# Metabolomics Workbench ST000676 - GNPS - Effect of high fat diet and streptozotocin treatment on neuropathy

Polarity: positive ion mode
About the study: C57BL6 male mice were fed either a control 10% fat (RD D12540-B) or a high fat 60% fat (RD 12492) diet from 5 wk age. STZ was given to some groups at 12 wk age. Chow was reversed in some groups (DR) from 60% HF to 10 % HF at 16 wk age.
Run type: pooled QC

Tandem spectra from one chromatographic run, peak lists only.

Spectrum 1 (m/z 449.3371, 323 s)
```text
59.063 [51%]
419.236 [12%]
449.337 [100%]
```

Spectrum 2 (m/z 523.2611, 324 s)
```text
107.053 [11%]
131.085 [64%]
159.022 [42%]
159.080 [100%]
215.090 [73%]
```

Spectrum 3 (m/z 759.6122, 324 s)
```text
184.073 [23%]
683.542 [1%]
699.341 [2%]
701.560 [100%]
759.610 [14%]
```

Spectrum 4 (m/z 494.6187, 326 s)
```text
168.002 [24%]
293.195 [19%]
368.363 [14%]
476.225 [100%]
476.244 [48%]
493.028 [32%]
```

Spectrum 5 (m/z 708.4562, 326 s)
```text
88.113 [82%]
259.207 [9%]
429.262 [8%]
494.493 [6%]
524.492 [9%]
525.506 [35%]
621.345 [100%]
648.483 [10%]
649.484 [27%]
649.513 [49%]
```

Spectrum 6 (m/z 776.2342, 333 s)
```text
149.043 [1%]
184.072 [6%]
221.084 [1%]
223.061 [3%]
267.000 [2%]
267.007 [1%]
281.054 [11%]
297.067 [2%]
297.086 [1%]
326.972 [1%]
341.019 [10%]
355.068 [28%]
371.097 [20%]
389.110 [3%]
429.088 [15%]
429.125 [1%]
445.118 [8%]
445.139 [3%]
503.084 [2%]
503.113 [7%]
519.114 [2%]
519.140 [2%]
519.153 [2%]
593.161 [1%]
717.447 [2%]
724.540 [2%]
741.161 [4%]
741.194 [5%]
741.223 [4%]
750.542 [1%]
773.068 [2%]
776.235 [100%]
```

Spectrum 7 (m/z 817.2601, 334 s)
```text
59.062 [5%]
184.069 [2%]
219.168 [12%]
219.190 [4%]
233.192 [3%]
711.560 [4%]
712.561 [3%]
817.253 [100%]
```

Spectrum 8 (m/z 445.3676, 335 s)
```text
83.086 [1%]
121.107 [4%]
139.069 [9%]
139.116 [2%]
140.115 [2%]
149.134 [5%]
151.067 [1%]
157.103 [1%]
165.090 [1%]
185.119 [17%]
185.131 [3%]
186.121 [14%]
203.136 [3%]
217.127 [2%]
289.286 [6%]
307.289 [2%]
307.304 [3%]
316.257 [3%]
385.342 [2%]
396.369 [5%]
427.370 [16%]
428.363 [2%]
428.384 [41%]
445.368 [100%]
```

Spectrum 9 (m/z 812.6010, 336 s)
```text
184.075 [16%]
185.070 [4%]
627.508 [3%]
627.534 [5%]
652.448 [3%]
711.523 [1%]
711.564 [1%]
713.546 [1%]
727.516 [8%]
752.141 [1%]
753.428 [5%]
753.461 [12%]
754.538 [100%]
794.572 [12%]
794.608 [20%]
794.635 [3%]
812.597 [43%]
```

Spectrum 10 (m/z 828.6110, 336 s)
```text
184.072 [21%]
551.494 [4%]
613.352 [3%]
643.415 [1%]
644.462 [2%]
645.468 [4%]
645.498 [3%]
672.387 [1%]
683.434 [2%]
723.477 [2%]
768.466 [3%]
769.420 [2%]
769.459 [1%]
769.484 [5%]
808.040 [2%]
810.595 [100%]
```

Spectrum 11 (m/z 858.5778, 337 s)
```text
74.098 [2%]
184.073 [6%]
798.487 [11%]
798.534 [3%]
799.507 [5%]
800.541 [16%]
800.591 [25%]
840.639 [4%]
858.590 [100%]
```

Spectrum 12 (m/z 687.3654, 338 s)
```text
59.063 [4%]
113.134 [5%]
149.020 [34%]
150.025 [3%]
167.029 [10%]
184.064 [6%]
184.078 [6%]
205.084 [16%]
261.141 [3%]
279.162 [45%]
279.180 [8%]
280.156 [21%]
391.277 [34%]
392.287 [100%]
646.303 [12%]
```

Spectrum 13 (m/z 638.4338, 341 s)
```text
88.113 [11%]
223.046 [2%]
271.207 [2%]
279.110 [4%]
335.168 [2%]
335.180 [5%]
453.111 [4%]
453.144 [3%]
509.185 [22%]
565.248 [18%]
621.310 [100%]
638.434 [82%]
```

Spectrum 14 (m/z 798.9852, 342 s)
```text
184.073 [100%]
219.174 [13%]
391.286 [46%]
```

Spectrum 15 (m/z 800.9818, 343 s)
```text
203.144 [2%]
219.174 [100%]
566.359 [1%]
616.337 [1%]
672.405 [1%]
728.466 [6%]
784.524 [41%]
799.000 [3%]
```

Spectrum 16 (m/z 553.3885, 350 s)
```text
313.188 [100%]
```

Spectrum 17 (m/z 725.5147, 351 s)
```text
542.490 [48%]
666.483 [100%]
```

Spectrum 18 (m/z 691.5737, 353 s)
```text
184.074 [27%]
185.074 [1%]
301.141 [3%]
413.267 [12%]
691.568 [100%]
```

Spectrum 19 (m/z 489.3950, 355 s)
```text
131.087 [4%]
137.095 [3%]
151.075 [5%]
165.087 [7%]
177.091 [25%]
191.141 [12%]
233.148 [4%]
289.203 [15%]
401.391 [2%]
429.374 [100%]
489.394 [88%]
```

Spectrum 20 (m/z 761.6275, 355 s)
```text
184.074 [22%]
703.577 [100%]
761.626 [18%]
```

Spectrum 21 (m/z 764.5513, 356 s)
```text
146.983 [1%]
184.073 [14%]
444.229 [2%]
542.483 [3%]
543.480 [2%]
579.537 [24%]
579.580 [1%]
620.475 [2%]
623.494 [12%]
666.490 [4%]
667.494 [6%]
705.584 [7%]
705.616 [1%]
706.554 [1%]
706.593 [25%]
725.543 [14%]
725.581 [3%]
726.558 [23%]
726.920 [2%]
733.551 [11%]
734.548 [1%]
743.452 [3%]
744.474 [5%]
762.090 [2%]
764.560 [100%]
```

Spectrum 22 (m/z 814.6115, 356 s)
```text
184.073 [12%]
629.548 [3%]
631.469 [1%]
756.554 [100%]
796.594 [2%]
814.607 [31%]
```

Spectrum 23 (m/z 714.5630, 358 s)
```text
149.033 [1%]
184.072 [23%]
311.279 [2%]
520.525 [1%]
542.489 [13%]
573.488 [100%]
666.457 [4%]
666.497 [13%]
685.020 [3%]
703.544 [4%]
703.577 [31%]
703.636 [5%]
714.554 [32%]
```

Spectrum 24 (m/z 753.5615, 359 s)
```text
146.984 [1%]
184.072 [68%]
185.071 [6%]
542.483 [4%]
543.483 [4%]
543.514 [3%]
570.456 [12%]
611.539 [6%]
612.497 [2%]
619.457 [2%]
620.466 [2%]
666.477 [18%]
666.501 [8%]
667.480 [24%]
694.453 [13%]
703.545 [12%]
703.574 [28%]
703.598 [12%]
703.633 [5%]
704.525 [3%]
704.587 [48%]
704.613 [5%]
725.559 [100%]
726.551 [48%]
726.587 [20%]
727.553 [5%]
743.449 [11%]
744.454 [11%]
744.491 [8%]
751.164 [7%]
```

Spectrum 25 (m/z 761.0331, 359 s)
```text
184.071 [13%]
186.075 [2%]
478.318 [1%]
520.509 [2%]
609.904 [2%]
632.905 [2%]
682.452 [5%]
702.552 [1%]
703.573 [100%]
731.494 [2%]
761.040 [99%]
```

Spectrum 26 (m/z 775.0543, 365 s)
```text
184.069 [5%]
346.005 [4%]
502.329 [3%]
561.492 [4%]
599.488 [5%]
599.522 [5%]
678.441 [4%]
678.467 [4%]
728.508 [3%]
744.545 [8%]
744.566 [4%]
745.550 [17%]
751.596 [17%]
756.588 [1%]
766.542 [16%]
767.529 [1%]
767.570 [5%]
775.057 [100%]
```

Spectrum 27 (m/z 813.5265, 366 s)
```text
184.072 [7%]
341.301 [3%]
341.325 [2%]
342.299 [4%]
374.284 [1%]
395.347 [1%]
627.521 [12%]
627.554 [3%]
628.537 [100%]
629.574 [3%]
630.507 [3%]
745.503 [3%]
754.530 [2%]
795.615 [32%]
```

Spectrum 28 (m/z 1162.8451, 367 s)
```text
568.498 [9%]
725.568 [10%]
751.532 [3%]
751.573 [35%]
752.593 [7%]
766.540 [3%]
782.540 [7%]
804.556 [38%]
806.560 [15%]
1162.837 [100%]
```

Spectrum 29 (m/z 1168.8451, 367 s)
```text
621.489 [20%]
692.494 [3%]
725.529 [24%]
726.585 [6%]
728.532 [9%]
745.492 [25%]
751.552 [25%]
751.568 [99%]
752.594 [28%]
804.563 [79%]
805.565 [13%]
1168.851 [100%]
```

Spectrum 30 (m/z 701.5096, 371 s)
```text
184.073 [10%]
252.274 [3%]
264.269 [22%]
265.272 [15%]
282.277 [3%]
490.499 [2%]
491.514 [1%]
502.500 [1%]
503.499 [7%]
503.520 [1%]
505.535 [1%]
520.510 [8%]
521.515 [38%]
538.511 [2%]
539.505 [2%]
539.526 [4%]
682.555 [6%]
682.591 [1%]
683.566 [100%]
684.479 [10%]
```

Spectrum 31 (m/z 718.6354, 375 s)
```text
86.098 [1%]
124.999 [3%]
184.073 [100%]
185.076 [21%]
700.582 [6%]
716.305 [2%]
```

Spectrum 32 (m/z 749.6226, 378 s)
```text
125.001 [1%]
184.073 [29%]
185.084 [1%]
388.295 [1%]
564.543 [1%]
608.511 [2%]
717.586 [1%]
739.547 [1%]
739.584 [3%]
740.579 [3%]
747.265 [1%]
749.616 [100%]
```

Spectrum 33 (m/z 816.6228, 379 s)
```text
184.073 [16%]
758.570 [100%]
782.582 [3%]
```

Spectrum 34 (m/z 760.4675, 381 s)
```text
86.097 [2%]
124.999 [4%]
184.073 [100%]
185.076 [43%]
186.077 [19%]
758.151 [7%]
```

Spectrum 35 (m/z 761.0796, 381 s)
```text
86.097 [1%]
124.999 [4%]
184.073 [100%]
185.076 [31%]
186.078 [14%]
758.155 [3%]
```

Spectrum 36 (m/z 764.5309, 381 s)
```text
184.072 [2%]
313.275 [1%]
327.291 [1%]
340.286 [1%]
579.534 [66%]
623.502 [82%]
764.530 [100%]
```

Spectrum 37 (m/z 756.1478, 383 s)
```text
124.999 [3%]
184.073 [100%]
185.077 [4%]
```

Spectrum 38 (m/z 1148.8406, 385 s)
```text
184.074 [11%]
502.329 [2%]
575.483 [1%]
597.464 [1%]
597.493 [4%]
598.491 [2%]
721.481 [9%]
722.485 [4%]
758.570 [90%]
759.570 [40%]
780.553 [100%]
781.554 [54%]
782.590 [1%]
1148.843 [53%]
```

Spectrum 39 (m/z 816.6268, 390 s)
```text
184.073 [14%]
631.572 [8%]
675.534 [4%]
758.568 [100%]
```

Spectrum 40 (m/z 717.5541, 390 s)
```text
184.073 [30%]
575.505 [11%]
576.506 [100%]
```
